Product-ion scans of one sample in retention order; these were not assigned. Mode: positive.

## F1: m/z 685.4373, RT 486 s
ions:
  685.4369: 100

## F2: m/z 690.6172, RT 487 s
ions:
  686.4413: 5
  687.4427: 100
  688.4493: 25
  688.6182: 86
  690.6178: 40

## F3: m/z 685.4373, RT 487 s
ions:
  685.4371: 100

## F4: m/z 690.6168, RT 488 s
ions:
  687.4433: 66
  688.4474: 17
  688.6176: 100
  690.6168: 44

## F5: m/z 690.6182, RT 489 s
ions:
  687.4477: 15
  688.6187: 100
  690.6174: 45

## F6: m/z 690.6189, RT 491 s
ions:
  687.4449: 13
  688.4475: 4
  688.6190: 100
  690.6171: 44

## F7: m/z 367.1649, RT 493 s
ions:
  123.0187: 100
  163.0518: 71
  179.0833: 43
  181.0619: 78
  183.0412: 59
  195.0794: 39
  209.0607: 68
  217.1064: 42
  221.1002: 42
  237.0921: 92
  307.1425: 63
  324.3130: 43
  365.1393: 50
  367.1652: 57

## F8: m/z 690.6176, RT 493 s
ions:
  687.4467: 9
  688.6188: 100
  690.6174: 51

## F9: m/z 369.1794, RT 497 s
ions:
  123.0141: 28
  177.0693: 30
  179.0470: 40
  179.0836: 32
  181.0626: 73
  183.0437: 28
  195.0825: 53
  223.0763: 40
  237.0928: 100
  249.0939: 40
  309.1570: 33
  367.1660: 41
  367.2010: 80
  367.2301: 51

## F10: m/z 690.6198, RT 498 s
ions:
  600.5254: 5
  687.4427: 8
  688.6180: 100
  690.6179: 47

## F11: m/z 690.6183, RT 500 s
ions:
  600.5253: 4
  687.4430: 9
  688.6180: 100
  690.6191: 39

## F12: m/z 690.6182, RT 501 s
ions:
  687.4418: 6
  688.6180: 100
  690.6171: 47

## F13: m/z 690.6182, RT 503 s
ions:
  687.4441: 7
  688.6188: 100
  690.6163: 48

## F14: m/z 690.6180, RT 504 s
ions:
  687.4418: 6
  688.6182: 100
  690.6170: 43

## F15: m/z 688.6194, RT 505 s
ions:
  155.0258: 2
  168.0369: 2
  225.1143: 2
  330.3054: 2
  406.3180: 2
  599.5693: 2
  600.5265: 3
  618.5350: 3
  685.4377: 36
  685.6105: 2
  686.4405: 26
  686.6032: 2
  686.6768: 2
  688.6200: 100

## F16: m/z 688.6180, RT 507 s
ions:
  155.0269: 2
  168.0341: 2
  330.3046: 2
  406.3186: 2
  420.3275: 2
  599.5794: 1
  600.5279: 3
  601.5294: 2
  618.5394: 3
  685.4372: 32
  685.6179: 1
  686.4398: 23
  686.6584: 3
  688.6195: 100

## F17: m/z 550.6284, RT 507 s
ions:
  153.0310: 2
  209.0615: 2
  235.1157: 2
  251.1078: 2
  279.1091: 2
  279.1480: 1
  293.1222: 2
  295.0996: 1
  298.3333: 3
  547.3989: 2
  548.3668: 1
  550.6272: 100

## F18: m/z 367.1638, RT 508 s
ions:
  123.0164: 100
  179.0496: 55
  181.0623: 75
  183.0412: 84
  195.0783: 34
  197.0554: 50
  209.0641: 46
  223.0761: 48
  237.0936: 88
  251.1177: 31
  307.1400: 46
  324.3168: 59
  365.1886: 44
  367.1595: 50

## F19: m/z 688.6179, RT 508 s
ions:
  155.0255: 2
  168.0348: 2
  169.0446: 2
  225.1134: 2
  341.1469: 1
  600.5290: 4
  601.5357: 2
  618.5405: 3
  685.4359: 32
  685.6336: 2
  686.4395: 23
  686.6126: 2
  686.6611: 3
  688.6187: 100

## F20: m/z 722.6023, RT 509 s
ions:
  104.0324: 7
  105.0415: 14
  259.0991: 1
  495.2612: 2
  551.3294: 2
  600.5265: 6
  601.5311: 2
  602.5211: 3
  618.5345: 2
  685.4359: 23
  686.4415: 6
  720.5778: 2
  720.6530: 2
  722.6032: 100

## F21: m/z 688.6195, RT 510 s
ions:
  155.0259: 2
  169.0442: 2
  330.3091: 4
  406.3181: 2
  600.5220: 4
  601.5325: 2
  602.5266: 2
  618.5359: 3
  685.4377: 29
  685.6262: 3
  686.4402: 25
  686.6169: 2
  686.6628: 3
  688.6179: 100

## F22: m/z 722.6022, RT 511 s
ions:
  104.0327: 7
  105.0414: 13
  259.0987: 2
  495.2586: 2
  551.3280: 2
  599.5667: 1
  600.5258: 8
  601.5330: 2
  602.5233: 2
  607.3887: 2
  663.4468: 2
  685.4349: 24
  686.4408: 6
  722.6024: 100

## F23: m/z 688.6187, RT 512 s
ions:
  155.0268: 1
  168.0362: 2
  225.1154: 2
  330.3086: 3
  599.5766: 1
  600.5237: 3
  601.5261: 1
  618.5457: 2
  685.4365: 24
  685.6129: 2
  685.6711: 2
  686.4384: 19
  686.6426: 3
  688.6188: 100

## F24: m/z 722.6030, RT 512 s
ions:
  104.0337: 6
  105.0413: 13
  551.3235: 2
  599.5756: 3
  600.5244: 5
  600.5788: 2
  601.5339: 2
  602.5214: 2
  663.4515: 2
  685.4399: 17
  686.4398: 6
  719.6619: 2
  720.6396: 2
  722.6024: 100

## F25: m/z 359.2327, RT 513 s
ions:
  91.0234: 4
  268.2808: 4
  357.1361: 6
  359.2319: 100

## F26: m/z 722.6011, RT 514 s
ions:
  104.0347: 6
  105.0410: 10
  123.0157: 2
  470.3142: 1
  495.2563: 1
  551.3244: 2
  600.5250: 6
  602.5341: 2
  607.3898: 1
  685.4377: 19
  686.4388: 4
  719.5579: 2
  720.5831: 2
  722.6012: 100

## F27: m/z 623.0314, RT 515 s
ions:
  269.9250: 6
  289.9312: 6
  329.9537: 6
  331.9435: 8
  393.9625: 23
  413.9736: 9
  415.9673: 11
  455.9824: 15
  475.9909: 19
  477.9848: 37
  540.0031: 82
  541.0066: 10
  558.0137: 20
  623.0313: 100

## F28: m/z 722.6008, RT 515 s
ions:
  104.0335: 4
  105.0408: 10
  260.1013: 1
  599.5778: 2
  600.5283: 5
  602.5246: 2
  607.3938: 2
  685.4306: 16
  686.4427: 3
  719.6482: 1
  720.5807: 2
  720.6433: 2
  720.6942: 1
  722.6019: 100

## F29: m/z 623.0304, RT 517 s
ions:
  289.9325: 7
  291.9261: 6
  329.9479: 6
  331.9457: 10
  393.9644: 18
  413.9712: 14
  415.9656: 11
  455.9818: 13
  475.9892: 22
  477.9861: 33
  540.0035: 87
  541.0074: 12
  558.0153: 25
  623.0328: 100

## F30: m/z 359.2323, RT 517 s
ions:
  357.1959: 5
  359.2317: 100

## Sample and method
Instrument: impact HD
Run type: pooled QC
Title: Moorena bouillonii extracts
Accession: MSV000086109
